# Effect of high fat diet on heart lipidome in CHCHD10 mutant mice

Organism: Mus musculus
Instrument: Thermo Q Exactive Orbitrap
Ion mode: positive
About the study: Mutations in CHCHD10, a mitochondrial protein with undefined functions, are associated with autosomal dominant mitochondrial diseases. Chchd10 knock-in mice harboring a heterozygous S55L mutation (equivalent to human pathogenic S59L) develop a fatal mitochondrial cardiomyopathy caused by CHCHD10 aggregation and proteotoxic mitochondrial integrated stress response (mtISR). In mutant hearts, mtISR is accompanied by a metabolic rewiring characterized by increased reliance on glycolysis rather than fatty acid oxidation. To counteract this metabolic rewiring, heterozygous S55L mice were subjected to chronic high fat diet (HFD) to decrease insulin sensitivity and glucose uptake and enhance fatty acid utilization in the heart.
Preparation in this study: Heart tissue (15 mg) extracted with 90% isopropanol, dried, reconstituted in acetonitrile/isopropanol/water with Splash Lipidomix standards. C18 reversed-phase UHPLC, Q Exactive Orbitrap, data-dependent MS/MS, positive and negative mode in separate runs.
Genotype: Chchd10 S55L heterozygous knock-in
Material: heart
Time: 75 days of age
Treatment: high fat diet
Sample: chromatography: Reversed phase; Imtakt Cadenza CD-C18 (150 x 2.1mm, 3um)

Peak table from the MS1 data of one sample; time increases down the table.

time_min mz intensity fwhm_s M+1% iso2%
8.98 565.365 1.0e6 10 34 5
8.98 543.384 8.3e5 10 32 4
8.98 413.320 4.9e5 10 24 -
9.04 786.596 4.5e5 10 48 12
9.10 432.369 3.1e5 9 24 -
9.13 309.279 2.8e5 11 22 -
9.19 552.403 3.6e6 11 32 6
9.19 574.385 3.1e5 11 31 -
9.23 925.521 1.8e6 11 51 16
9.23 947.503 1.0e6 11 50 16
9.23 742.568 6.9e5 10 41 12
9.23 337.274 5.6e5 11 21 -
9.23 969.485 4.3e5 11 52 18
9.23 942.548 3.2e5 11 50 16
9.29 569.399 3.4e5 9 30 -
9.29 591.381 3.2e5 9 37 -
9.31 511.283 4.5e5 10 31 -
9.31 552.310 4.1e5 10 35 -
9.39 393.298 3.5e5 55 23 -
9.42 698.542 9.6e5 10 41 9
9.52 925.521 1.9e6 10 50 16
9.52 947.503 1.2e6 11 48 17
9.52 969.485 5.2e5 11 49 17
9.54 328.321 2.7e6 10 21 2
9.54 569.436 5.3e5 10 41 9
9.54 337.274 3.7e5 13 23 -
9.54 907.510 3.6e5 10 54 17
9.54 942.548 3.5e5 11 50 18
9.56 368.425 9.2e5 15 29 4
9.60 342.373 5.2e5 16 25 -
9.60 510.356 3.1e5 10 29 5
9.62 654.516 1.1e6 10 39 9
9.79 679.412 3.4e5 14 41 11
9.81 653.396 3.4e5 12 35 8
9.83 925.521 3.7e6 11 51 15
9.83 947.502 2.4e6 11 50 15
9.83 907.510 1.1e6 11 50 14
9.83 969.484 1.0e6 11 49 15
9.83 942.547 5.3e5 11 54 16
9.83 991.467 3.8e5 11 53 17
9.83 786.601 3.1e5 7 50 -
9.85 610.489 1.1e6 9 35 8
9.85 963.471 3.3e5 11 49 20
10.08 284.295 2.9e5 13 20 -
10.10 566.463 8.5e5 10 32 7
10.13 565.365 5.3e5 11 32 6
10.15 543.383 4.0e5 10 36 -
10.17 591.381 8.7e5 11 36 7
10.17 569.399 8.6e5 9 36 5
10.17 439.335 4.5e5 9 28 -
10.19 310.310 1.3e6 10 22 2
10.23 538.424 4.9e5 12 35 6
10.31 510.452 1.5e6 12 34 6
10.35 876.801 3.6e5 32 - -
10.35 902.817 3.3e5 34 - -
10.37 484.436 2.2e6 11 32 6
10.37 774.564 1.1e6 11 44 15
10.37 800.580 6.7e5 16 48 14
10.37 702.214 4.1e5 12 66 49
10.39 822.564 6.4e5 25 45 21
10.39 522.437 5.9e5 10 31 6
10.39 796.547 3.9e5 11 45 -
10.39 380.209 3.0e5 11 21 39
10.46 818.590 5.2e5 15 49 16
10.48 516.343 3.4e5 11 29 -
10.48 672.504 3.3e5 14 51 -
10.50 494.361 1.2e6 11 29 5
10.54 336.326 1.2e6 10 22 3
10.54 927.536 5.1e5 15 51 16
10.54 949.518 3.1e5 16 53 -
10.62 798.564 3.8e5 14 51 -
10.68 354.409 5.2e6 16 26 3
10.68 413.266 4.6e5 17 28 -
10.70 391.284 1.0e6 56 29 -
10.72 340.394 3.7e6 14 24 3
10.75 774.564 3.4e5 12 47 -
10.85 326.378 4.2e5 12 25 -
10.87 415.335 3.6e5 10 27 -
10.89 567.380 8.8e5 10 34 5
10.89 545.398 6.0e5 10 35 6
10.91 593.396 1.3e6 11 35 6
10.91 571.414 8.7e5 11 37 7
10.91 441.351 4.2e5 11 30 -
10.97 416.373 2.9e5 16 30 -
10.99 393.297 7.1e5 18 26 3
10.99 408.279 2.7e5 10 19 84
11.25 580.434 6.2e5 13 36 7
11.29 619.412 3.1e5 10 39 10
11.31 473.318 1.6e6 10 32 5
11.31 574.439 4.8e5 10 39 7
11.31 518.376 2.8e5 10 36 8
11.47 836.543 5.6e5 12 56 18
11.47 841.499 3.7e5 12 49 16
11.50 925.520 2.6e6 12 51 16
11.50 947.502 1.3e6 12 52 16
11.50 942.547 5.1e5 12 52 18
11.50 599.503 4.6e5 12 43 10
11.52 969.484 5.6e5 12 50 17
11.96 370.404 1.1e6 19 26 4
11.96 812.544 3.1e5 12 52 14
11.98 878.494 4.5e5 12 53 17
11.98 817.499 2.8e5 11 42 15
12.00 856.512 1.5e6 12 55 16
12.12 850.595 2.7e5 27 49 -
12.21 776.232 3.1e5 14 75 54
12.25 300.272 4.3e5 11 21 6
12.27 702.507 3.0e5 14 45 12
12.33 788.543 1.8e6 12 47 14
12.33 337.273 1.7e6 12 25 3
12.33 793.498 1.5e6 12 49 14
12.33 771.516 8.8e5 12 47 13
12.33 815.480 6.7e5 12 44 -
12.43 326.287 3.0e5 11 22 -
12.45 802.594 1.2e6 12 47 15
12.49 321.315 2.7e6 10 24 3
12.49 360.323 8.5e5 11 22 -
12.49 303.304 5.1e5 10 21 -
12.51 441.297 2.8e5 59 - -
12.55 312.326 3.1e5 13 21 -
12.57 832.511 2.8e6 13 55 17
12.57 854.493 8.5e5 13 56 -
12.57 876.475 4.0e5 13 60 21
12.61 512.467 9.4e5 15 36 9
12.67 612.162 3.4e5 17 53 40
12.69 828.553 3.5e6 20 52 15
12.69 818.590 3.6e5 15 49 21
12.71 419.315 5.4e5 47 29 -
12.71 850.535 5.1e5 16 52 16
12.74 826.595 1.7e6 10 51 13
12.74 800.579 7.0e5 11 51 -
12.76 900.559 6.6e5 11 55 17
12.76 905.514 5.2e5 11 54 16
12.76 848.577 4.2e5 11 52 -
12.76 623.503 4.0e5 12 47 13
12.76 822.564 3.6e5 14 50 -
12.76 858.527 2.9e5 12 - -
12.78 798.564 3.7e5 11 49 -
12.78 850.593 2.9e5 15 50 -
12.80 778.537 4.2e5 11 44 16
12.80 876.800 3.7e5 14 56 -
12.80 902.815 3.6e5 14 63 -
12.82 824.578 4.6e5 11 50 -
12.82 552.196 2.9e5 16 45 30
12.84 802.595 9.2e5 14 51 -
12.98 612.163 3.7e5 11 50 40
13.00 728.522 6.8e5 14 40 12
13.02 808.511 7.2e5 16 52 16
13.06 900.551 7.0e5 11 57 16
13.09 970.492 6.3e5 11 80 29
13.09 838.558 6.2e5 12 54 -
13.09 843.513 4.6e5 12 47 15
13.11 869.372 9.8e5 11 62 21
13.11 914.430 6.8e5 11 65 22
13.11 891.353 6.5e5 11 61 20
13.11 907.327 4.1e5 10 62 25
13.11 886.398 3.7e5 11 62 22
13.11 956.477 3.5e5 10 56 17
13.13 876.559 2.8e5 11 49 -
13.13 599.503 2.8e5 11 35 -
13.15 927.534 5.4e5 16 51 16
13.17 702.506 5.7e5 14 41 10
13.17 949.516 2.8e5 16 50 20
13.21 312.326 1.3e6 12 21 2
13.21 1169.715 3.3e5 14 74 24
13.23 621.426 5.2e5 12 36 8
13.23 599.445 3.5e5 11 41 7
13.27 804.553 5.8e6 14 53 15
13.27 754.537 1.2e6 14 47 12
13.29 595.411 5.6e5 11 37 -
13.29 826.535 4.0e5 15 50 -
13.29 573.429 3.6e5 11 38 -
13.31 1153.720 8.2e5 12 62 26
13.33 1175.702 4.5e5 12 70 28
13.33 717.553 2.8e5 14 47 -
13.35 800.578 2.8e5 19 50 -
13.39 786.506 8.8e5 12 50 11
13.48 826.594 3.7e5 25 49 -
13.48 858.527 2.8e5 15 50 -
13.56 800.518 5.4e5 13 48 -
13.56 421.284 3.6e5 13 32 -
13.62 452.518 6.0e5 12 36 -
13.62 628.613 2.9e5 12 48 -
13.64 1179.735 6.1e5 12 65 24
13.64 819.513 4.9e5 12 42 -
13.64 814.559 4.2e5 11 52 15
13.66 608.464 1.3e6 11 34 9
13.66 892.523 5.3e5 11 55 23
13.68 876.549 2.9e6 11 58 -
13.68 884.541 1.2e6 16 60 20
13.68 802.534 1.1e6 12 49 -
13.68 961.527 5.8e5 11 46 16
13.74 907.526 3.3e5 16 - -
13.74 774.565 2.9e5 13 47 -
13.76 925.540 4.3e5 12 48 17
13.76 903.558 4.1e5 12 52 15
13.76 920.584 3.6e5 12 54 22
13.76 643.529 2.7e5 13 44 18
13.78 815.479 3.4e5 11 52 -
13.78 326.341 2.7e5 12 27 -
13.80 788.542 1.2e6 11 51 -
13.80 599.502 1.0e6 12 49 9
13.80 793.497 8.8e5 12 44 -
13.80 623.502 8.0e5 12 47 -
13.80 905.514 7.9e5 11 81 -
13.80 883.531 4.2e5 12 - -
13.80 771.516 3.9e5 10 51 -
13.80 927.495 3.0e5 12 - -
13.82 900.558 1.2e6 12 53 30
13.82 642.628 2.8e5 12 45 12
13.84 880.583 1.7e6 13 58 18
13.84 836.520 6.0e5 13 56 16
13.88 675.542 4.2e6 13 42 10
13.90 697.524 6.0e5 15 41 -
13.92 678.506 9.0e5 16 41 10
13.98 826.534 7.7e5 27 49 -
14.02 755.517 5.2e5 7 51 21
14.02 902.473 3.0e5 12 51 -
14.04 790.558 4.5e6 12 48 15
14.04 795.513 4.3e6 12 49 12
14.04 339.289 2.8e6 12 23 3
14.04 773.531 2.8e6 11 43 14
14.04 337.273 2.4e6 13 25 -
14.04 817.495 1.5e6 12 45 17
14.04 762.505 7.3e5 17 45 -
14.04 811.483 6.3e5 12 43 16
14.04 818.589 3.8e5 11 40 28
14.12 809.514 8.8e5 13 - -
14.14 804.610 3.1e5 11 - -
14.16 776.517 9.0e5 9 - -
14.16 800.578 6.2e5 13 56 -
14.16 850.250 5.1e5 11 - -
14.18 808.511 1.9e6 12 - -
14.18 739.514 5.8e5 9 - -
14.18 922.544 3.8e5 13 - -
14.18 988.526 3.2e5 19 - -
14.20 723.538 3.7e6 10 42 -
14.20 728.521 6.3e5 11 - -
14.22 871.524 1.2e6 12 - -
14.22 972.506 6.9e5 17 - -
14.22 932.494 5.0e5 17 75 -
14.24 937.526 6.0e6 15 54 -
14.24 853.051 3.5e6 10 20 -
14.24 920.537 2.7e6 14 71 -
14.24 841.554 9.1e5 8 - -
14.24 985.675 8.6e5 13 69 -
14.24 914.520 8.3e5 15 75 -
14.24 849.542 7.5e5 9 120 -
14.26 910.506 1.2e6 14 57 49
14.26 434.760 6.6e5 8 - -
14.26 930.495 4.4e5 12 - -
14.28 834.526 3.1e6 13 51 18
14.28 704.520 1.1e6 28 - -
14.28 768.553 7.4e5 13 - -
14.28 989.536 6.4e5 10 - -
14.28 950.523 6.0e5 17 - -
14.30 953.502 1.5e6 14 67 -
14.30 888.621 1.3e6 16 73 -
14.30 842.059 1.2e6 9 55 -
14.30 705.552 8.6e5 14 - -
14.30 826.592 5.7e5 33 - -
14.32 939.531 1.1e6 14 - -
14.32 874.605 7.5e5 16 76 -
14.32 856.508 6.5e5 13 66 -
14.32 835.583 5.8e5 14 - -
14.35 736.490 8.5e5 10 46 -
14.35 976.762 3.8e5 7 - -
14.35 706.556 3.4e5 13 - -
14.37 827.599 4.3e5 23 - -
14.37 788.557 3.6e5 6 - -
14.37 971.485 2.9e5 6 - -
14.41 859.530 4.2e6 13 77 29
14.41 903.494 1.5e6 12 58 22
14.41 802.534 1.3e6 21 44 -
14.41 897.485 9.6e5 12 52 21
14.41 817.495 2.8e5 13 - -
14.43 774.565 4.5e5 12 58 -
14.43 818.507 4.1e5 18 65 -
14.45 623.502 2.8e5 9 32 -
14.47 738.506 7.8e5 13 67 -
14.47 988.472 3.3e5 11 56 -
14.49 812.520 3.5e6 11 52 14
14.49 834.499 5.7e5 8 47 -
14.49 802.593 4.2e5 20 - -
14.53 782.561 2.4e6 21 39 10
14.53 931.517 2.8e5 18 30 -
14.53 941.466 2.8e5 12 45 39
14.55 770.511 4.5e5 12 46 -
14.57 885.547 4.3e6 12 58 20
14.57 923.499 1.2e6 13 57 25
14.57 784.486 1.0e6 12 49 16
14.57 840.573 4.0e5 11 52 16
14.57 945.484 3.0e5 13 76 -
14.57 842.506 2.9e5 12 - -
14.59 762.506 4.1e6 12 49 14
14.59 929.510 1.7e6 14 52 -
14.59 826.534 1.1e6 12 54 -
14.59 762.541 6.9e5 11 45 16
14.59 930.604 3.4e5 12 57 -
14.59 906.598 3.1e5 12 60 -
14.61 752.518 1.9e6 13 48 -
14.61 768.493 4.9e5 12 47 -
14.61 1014.489 3.2e5 15 60 -
14.63 880.583 2.6e6 12 53 21
14.69 838.537 2.8e5 12 51 -
14.73 429.372 5.1e6 13 35 6
14.73 469.364 3.5e5 10 28 -
14.77 784.512 1.2e6 15 50 9
14.79 857.515 2.3e6 13 51 -
14.79 879.494 6.9e5 8 59 -
14.79 873.483 3.7e5 9 38 -
14.81 704.521 3.1e6 15 43 -
14.81 814.533 6.6e5 12 44 -
14.81 726.502 3.3e5 7 38 -
14.83 575.502 3.5e6 13 47 11
14.83 835.530 2.1e6 13 53 -
14.83 788.558 9.2e5 13 49 -
14.85 738.646 2.8e5 7 - -
14.87 913.526 4.7e6 17 53 -
14.87 850.606 5.8e5 16 71 -
14.87 812.529 5.0e5 8 - -
14.87 965.540 4.2e5 15 - -
14.87 795.514 3.2e5 7 - -
14.88 807.633 1.6e6 13 - -
14.88 864.618 1.2e6 17 63 27
14.88 817.560 8.8e5 8 81 -
14.88 686.181 6.1e5 13 - -
14.88 687.183 5.6e5 8 - -
14.88 948.503 5.4e5 16 - -
14.88 837.541 4.9e5 20 - -
14.88 887.510 4.7e5 27 - -
14.90 829.052 2.1e6 10 30 -
14.90 896.535 1.8e6 14 66 22
14.90 832.508 5.9e5 9 - -
14.90 825.538 5.0e5 9 112 -
14.90 688.179 4.4e5 9 - -
14.90 1015.635 3.7e5 13 - -
14.92 810.527 2.5e6 9 58 -
14.92 890.522 6.1e5 13 79 -
14.92 888.510 4.7e5 20 - -
14.92 964.522 3.8e5 10 - -
14.94 886.506 8.4e5 13 - -
14.94 961.673 6.1e5 13 81 -
14.94 422.761 4.7e5 13 - -
14.94 908.488 3.4e5 12 - -
14.94 714.507 2.9e5 16 - -
14.96 878.572 5.2e6 13 52 -
14.96 601.518 5.1e6 12 45 11
14.96 861.544 2.3e6 12 50 -
14.96 915.534 7.3e5 19 - -
14.96 899.499 4.5e5 9 - -
14.98 883.529 2.8e6 13 51 -
14.98 926.525 5.5e5 14 - -
14.98 1015.485 4.6e5 17 - -
14.98 906.512 4.1e5 5 - -
15.00 876.798 3.4e5 9 - -
15.04 764.557 3.2e6 13 41 14
15.04 939.540 5.9e5 14 - -
15.04 712.488 4.3e5 6 45 -
15.04 754.534 4.0e5 21 - -
15.06 854.564 5.0e6 13 49 -
15.06 818.565 3.0e6 17 55 15
15.06 870.537 1.3e6 13 49 -
15.06 802.591 4.5e5 10 - -
15.06 834.491 4.0e5 12 - -
15.08 802.534 2.8e6 13 45 -
15.08 794.507 9.4e5 13 52 -
15.08 599.502 8.1e5 12 42 -
15.08 818.509 7.4e5 11 - -
15.08 388.341 6.4e5 61 - -
15.10 778.535 3.2e6 27 51 -
15.10 826.476 2.9e6 11 49 19
15.10 626.214 1.1e6 18 57 42
15.10 647.501 8.4e5 12 53 -
15.12 464.445 1.7e6 12 - -
15.12 465.449 9.0e5 12 23 -
15.12 483.460 4.7e5 9 - -
15.12 848.456 3.9e5 13 50 -
15.14 832.484 2.2e6 13 56 -
15.14 792.516 1.7e6 15 45 -
15.14 504.438 9.8e5 12 40 12
15.14 366.372 8.6e5 13 26 -
15.14 482.456 6.9e5 12 - -
15.14 727.513 6.1e5 11 54 18
15.14 917.460 4.1e5 12 58 -
15.14 520.412 3.0e5 11 - -
15.14 900.470 2.8e5 11 71 -
15.16 711.540 3.9e6 12 44 10
15.16 721.584 2.1e6 14 44 12
15.16 819.513 4.1e5 14 - -
15.16 692.521 3.1e5 13 - -
15.16 796.516 2.8e5 12 - -
15.18 760.514 7.5e5 13 52 -
15.18 814.496 4.9e5 12 51 -
15.18 743.566 4.4e5 12 50 -
15.18 894.452 2.7e5 13 - -
15.22 834.526 7.1e5 14 - -
15.24 850.592 5.9e5 13 - -
15.25 760.485 5.5e5 11 51 -
15.25 908.534 3.8e5 8 - -
15.27 1087.682 5.3e5 7 - -
